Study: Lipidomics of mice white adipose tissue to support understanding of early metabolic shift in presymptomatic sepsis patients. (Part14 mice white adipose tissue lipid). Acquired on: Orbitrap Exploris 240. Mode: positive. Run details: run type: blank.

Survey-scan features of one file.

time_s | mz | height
797 | 727.424 | 2.6e5
797 | 625.237 | 2.6e5
797 | 781.826 | 2.6e5
797 | 803.591 | 8.9e5
797 | 790.583 | 7.9e5
797 | 774.237 | 7.6e5
797 | 821.604 | 7.5e5
797 | 762.895 | 7.4e5
797 | 837.866 | 6.6e5
797 | 774.352 | 6.6e5
797 | 837.992 | 6.2e5
797 | 803.470 | 5.9e5
797 | 815.976 | 5.8e5
797 | 751.557 | 5.8e5
797 | 816.224 | 5.5e5
797 | 863.634 | 5.5e5
797 | 780.575 | 5.4e5
797 | 781.702 | 5.3e5
797 | 817.980 | 5.3e5
797 | 830.734 | 5.2e5
797 | 748.552 | 5.1e5
797 | 808.594 | 5.1e5
797 | 823.354 | 5.1e5
797 | 758.224 | 5.0e5
797 | 763.439 | 4.8e5
797 | 854.251 | 4.8e5
797 | 836.365 | 4.6e5
797 | 1154.854 | 4.6e5
797 | 782.577 | 4.5e5
797 | 856.129 | 4.4e5
797 | 823.478 | 4.2e5
797 | 740.218 | 4.2e5
797 | 797.715 | 4.2e5
797 | 846.998 | 4.2e5
797 | 839.741 | 4.0e5
797 | 835.990 | 4.0e5
797 | 812.224 | 4.0e5
797 | 867.011 | 3.9e5
797 | 917.671 | 3.8e5
797 | 786.580 | 3.7e5
797 | 904.672 | 3.7e5
797 | 919.673 | 3.6e5
797 | 756.894 | 3.6e5
797 | 839.866 | 3.6e5
797 | 850.502 | 3.5e5
797 | 854.377 | 3.4e5
797 | 792.250 | 3.3e5
797 | 772.195 | 3.3e5
797 | 849.625 | 3.2e5
797 | 820.103 | 3.2e5
797 | 787.204 | 3.1e5
797 | 1067.791 | 3.1e5
797 | 540.447 | 3.1e5
797 | 1140.846 | 3.0e5
797 | 916.286 | 2.9e5
797 | 760.004 | 2.9e5
797 | 859.876 | 2.8e5
797 | 756.057 | 2.8e5
797 | 948.690 | 2.8e5
797 | 734.049 | 2.5e5
798 | 775.909 | 8.3e5
798 | 850.626 | 7.5e5
798 | 825.108 | 7.4e5
798 | 776.075 | 7.0e5
798 | 790.462 | 6.8e5
798 | 799.590 | 6.7e5
798 | 772.568 | 6.6e5
798 | 792.458 | 6.3e5
798 | 798.588 | 6.2e5
798 | 792.087 | 6.2e5
798 | 793.584 | 6.1e5
798 | 837.616 | 6.0e5
798 | 890.653 | 5.4e5
798 | 758.114 | 5.3e5
798 | 830.487 | 5.3e5
798 | 784.954 | 5.2e5
798 | 764.674 | 5.1e5
798 | 759.896 | 5.0e5
798 | 823.104 | 5.0e5
798 | 774.459 | 4.7e5
798 | 812.348 | 4.5e5
798 | 782.467 | 4.3e5
798 | 780.797 | 4.3e5
798 | 832.114 | 3.9e5
798 | 826.856 | 3.9e5
798 | 747.057 | 3.9e5
798 | 837.740 | 3.9e5
798 | 927.489 | 3.8e5
798 | 785.691 | 3.7e5
798 | 992.739 | 3.7e5
798 | 852.377 | 3.6e5
798 | 496.421 | 3.5e5
798 | 779.129 | 3.5e5
798 | 888.651 | 3.4e5
798 | 827.232 | 3.3e5
798 | 821.854 | 3.2e5
798 | 746.554 | 3.2e5
798 | 755.112 | 3.0e5
798 | 886.507 | 2.9e5
798 | 868.639 | 2.8e5
